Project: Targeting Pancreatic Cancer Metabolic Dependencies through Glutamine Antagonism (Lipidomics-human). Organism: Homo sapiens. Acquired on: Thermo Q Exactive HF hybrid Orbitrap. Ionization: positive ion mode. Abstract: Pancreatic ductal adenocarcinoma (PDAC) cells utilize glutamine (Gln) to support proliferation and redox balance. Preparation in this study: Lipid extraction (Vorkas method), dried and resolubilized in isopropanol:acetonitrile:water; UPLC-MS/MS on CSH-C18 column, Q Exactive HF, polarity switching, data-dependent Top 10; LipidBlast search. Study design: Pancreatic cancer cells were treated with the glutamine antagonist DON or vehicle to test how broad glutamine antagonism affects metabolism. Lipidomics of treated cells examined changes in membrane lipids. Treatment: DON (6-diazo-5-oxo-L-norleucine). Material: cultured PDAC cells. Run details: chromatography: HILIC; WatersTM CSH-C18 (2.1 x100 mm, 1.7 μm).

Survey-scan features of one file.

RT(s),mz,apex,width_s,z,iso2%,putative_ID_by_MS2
529,103.0507,9.5e6,17,1,-,
529,235.0924,6.0e6,16,1,-,C8H15N2O6+
529,86.0243,1.3e6,16,1,-,
529,75.0561,1.2e6,16,1,-,
529,130.0864,5.7e5,15,1,-,
529,257.0007,3.8e5,20,1,-,
532,72.0924,2.5e5,5,-,-,
533,257.0744,4.5e7,21,1,-,
533,273.0482,5.7e6,25,-,-,
533,118.0632,6.1e5,4,-,-,
533,358.1846,3.9e5,13,1,-,
533,72.0704,3.2e5,4,-,-,
534,352.1712,6.9e6,13,1,1,C13H26N3O8+
534,118.0639,6.9e5,5,-,-,
534,118.1102,6.9e5,6,-,-,
534,275.0461,2.7e5,25,1,-,
535,468.1614,2.6e5,22,-,-,
538,72.0815,3.0e7,16,1,-,
539,118.0866,7.6e7,16,1,-,
539,124.1003,8.4e6,14,-,-,
539,77.0920,3.6e6,14,-,-,
541,72.0925,4.8e5,12,1,-,
541,116.0935,2.9e5,4,-,-,
542,72.0707,4.1e5,5,1,-,
545,130.1592,4.3e5,35,-,-,
548,70.0764,3.0e5,5,-,-,
551,116.0937,3.3e6,5,1,-,
551,122.0611,3.6e5,6,-,-,
551,118.0774,3.1e5,18,-,-,
552,160.0346,3.0e5,13,-,-,
554,122.0846,4.8e7,18,1,-,
554,75.0763,3.3e6,18,-,-,
554,121.0813,1.3e6,16,-,-,
554,117.0679,9.5e5,10,1,-,
554,138.0527,6.1e5,11,-,-,
554,198.0890,3.9e5,28,-,-,
554,121.4469,2.8e5,10,-,-,
554,121.4908,2.7e5,14,-,-,
554,121.0876,2.6e5,16,-,-,
555,116.0709,2.7e8,18,1,1,
555,70.0659,2.3e7,18,1,-,
556,121.4469,2.6e5,11,-,-,
559,122.1093,5.4e5,16,-,-,
559,153.0408,3.9e5,15,-,-,
559,307.0643,3.0e5,20,1,-,
559,241.1543,2.7e5,18,1,-,
559,70.0767,2.6e5,13,-,-,
560,70.0554,2.7e5,18,-,-,
566,182.0362,5.5e5,6,1,-,
568,165.0547,1.7e7,16,1,-,
568,123.0443,8.7e6,16,1,-,
568,119.0494,5.1e6,16,1,-,
568,91.0549,3.1e6,16,1,-,
568,203.2231,3.0e6,110,-,-,Spermine; C10H26N4 [M+H]+
568,213.0984,8.1e5,42,-,-,
568,229.1547,4.8e5,14,1,-,
570,182.0813,5.7e7,16,1,-,C9H12NO3+
570,136.0758,2.0e7,16,1,-,C8H10NO+
570,192.1084,9.0e6,14,-,-,
570,147.0441,4.5e6,14,1,-,
570,234.0770,3.5e6,21,1,4,
570,145.0997,2.6e6,14,-,-,
570,174.0849,2.1e6,14,-,-,
570,95.0498,1.7e6,16,1,-,
570,118.0654,1.3e6,16,1,-,
570,204.0632,1.3e6,13,1,-,
570,130.0677,8.8e5,14,-,-,
570,250.0508,6.4e5,25,-,-,
570,121.0651,5.7e5,13,1,20,
570,127.0762,4.3e5,14,-,-,
570,116.0491,4.0e5,8,-,-,
570,156.0744,3.1e5,14,-,-,
571,194.0449,7.7e5,13,1,-,
571,191.1052,3.4e5,14,-,-,
572,226.0450,6.5e5,18,-,-,
574,182.1264,4.1e5,8,-,-,
574,182.0381,3.8e5,14,-,-,
574,173.0923,3.7e5,14,1,-,
575,104.0712,6.9e5,86,1,-,
576,182.0369,3.8e5,18,-,-,
578,129.1389,2.9e5,48,1,-,
579,139.0180,1.2e6,51,1,-,
579,97.9919,9.1e5,127,-,-,
579,162.1504,6.1e5,5,1,-,
581,162.1126,6.2e7,14,1,1,C7H16NO3+
583,160.1335,2.5e6,14,1,1,
584,164.9816,2.4e5,31,1,68,
585,146.1177,1.1e7,14,1,-,C7H16NO2+
585,247.0576,3.9e5,11,1,-,
587,213.0159,2.7e5,11,-,-,
587,164.9948,2.4e5,11,-,-,
588,144.1021,5.5e5,12,1,-,
588,162.0766,2.4e5,11,-,-,
593,162.9845,4.8e5,37,-,-,
593,257.0743,3.0e5,5,-,-,
595,188.0354,3.9e5,10,1,-,
595,124.0872,3.2e5,87,-,-,
596,203.0528,7.6e6,18,1,1,
596,166.0534,2.6e6,15,1,3,
598,149.0269,3.5e5,13,-,-,
602,197.0600,2.9e5,35,1,-,
606,213.0985,7.9e5,7,-,-,
606,180.0869,3.0e5,18,1,-,
606,85.0292,2.7e5,24,-,-,
607,282.1186,2.9e5,12,-,-,
607,239.1392,2.6e5,52,-,-,
612,207.0866,3.1e5,13,1,-,
612,274.0921,3.1e5,12,1,-,
615,213.0984,9.6e5,19,1,3,
615,214.0910,5.6e5,34,1,-,
616,156.9842,6.6e5,21,-,-,
616,198.0108,4.0e5,20,1,25,
618,169.1337,3.3e5,17,1,-,
619,183.0865,3.6e5,10,1,-,
623,205.0685,1.3e6,11,1,1,
624,185.1651,5.0e5,26,1,-,
626,97.0291,3.4e5,16,1,-,
630,197.0600,3.1e5,22,1,-,
635,212.1756,4.0e5,34,-,-,
635,182.1905,4.0e5,30,1,-,
637,243.0435,2.4e5,15,-,-,
638,229.0797,6.5e5,12,-,-,
639,122.0815,7.1e5,12,-,-,
641,146.0813,8.2e5,11,1,-,
641,284.0797,6.1e5,21,-,-,
641,263.0736,4.3e5,14,1,-,
642,203.0527,4.3e6,14,-,-,
642,213.0984,6.0e5,122,-,-,
644,164.0295,2.9e5,26,-,-,
646,124.9999,4.8e5,6,-,-,
646,258.1879,3.0e5,16,-,-,
647,144.9822,1.1e6,8,-,-,
647,348.0698,8.4e5,21,1,-,
647,258.0379,7.5e5,11,-,-,
647,208.0613,5.5e5,12,2,-,
647,142.0476,2.6e5,19,-,-,
647,396.1281,2.5e5,12,1,-,
647,121.4924,2.5e5,13,-,-,
649,120.0658,7.0e7,15,1,-,
649,102.0554,1.5e7,15,1,-,
649,74.0608,1.3e7,15,1,-,
649,125.0762,3.3e6,15,-,-,
649,258.1845,1.7e6,13,1,-,
649,184.0733,1.3e6,12,1,-,
649,221.0184,6.0e5,13,-,-,
649,107.0658,5.0e5,15,-,-,
649,361.0866,2.3e5,13,-,-,
651,258.1101,2.0e8,12,1,1,
651,104.1074,6.0e6,15,1,-,
651,296.0657,1.6e6,12,1,6,
651,362.0831,1.2e6,12,1,3,
651,132.0663,8.6e5,10,1,-,
651,120.0416,7.1e5,15,1,-,
651,78.0679,5.2e5,15,-,-,
651,84.0451,4.3e5,13,-,-,
651,336.0869,3.9e5,15,-,-,
651,277.0832,3.3e5,11,2,-,
653,280.0918,2.5e7,13,1,1,
653,124.9998,6.5e5,9,-,-,
653,284.1060,5.7e5,12,-,-,
653,537.1941,3.9e5,9,1,-,
653,121.4911,3.3e5,10,-,-,
653,121.4470,3.3e5,6,-,-,
653,428.0357,2.4e5,12,-,-,
654,332.5614,5.1e6,15,-,-,
654,664.1154,1.9e6,16,1,6,
654,132.0505,9.9e5,7,1,-,
654,333.0630,8.9e5,16,-,-,
654,170.1653,4.4e5,43,-,-,
654,136.0618,4.0e5,24,-,-,
654,542.0673,3.5e5,16,1,-,
654,120.0428,3.4e5,13,-,-,
654,121.4480,3.1e5,13,-,-,
654,204.2265,2.7e5,88,-,-,
655,123.0555,2.6e6,16,1,-,
657,132.0769,1.7e8,14,1,-,
657,133.0739,1.7e6,14,1,-,
658,114.0665,1.0e6,13,-,-,
661,132.0490,1.6e6,15,1,-,
661,233.0631,2.6e5,15,-,-,
662,136.0484,2.7e5,13,-,-,
664,90.0556,1.9e7,15,1,-,
664,129.0662,1.7e7,15,1,-,
664,83.0611,1.8e6,15,1,-,
664,130.0695,8.7e5,13,1,-,
664,132.0497,4.0e5,12,-,-,
665,94.0627,1.7e6,15,-,-,
666,90.0711,2.7e5,6,-,-,
672,203.0527,6.1e6,18,1,1,
673,234.0771,3.0e6,22,1,2,
673,190.0712,4.2e5,11,-,-,
674,335.0947,3.7e6,13,1,-,
674,112.1125,2.4e5,56,-,-,
676,102.1283,8.1e5,23,1,-,
677,169.0584,3.2e6,10,1,-,
677,151.0480,4.6e5,10,-,-,
677,148.0040,3.3e5,13,-,-,
678,110.0275,1.1e6,14,-,-,
680,126.0222,1.0e7,14,1,4,
681,251.0695,5.9e5,28,1,4,
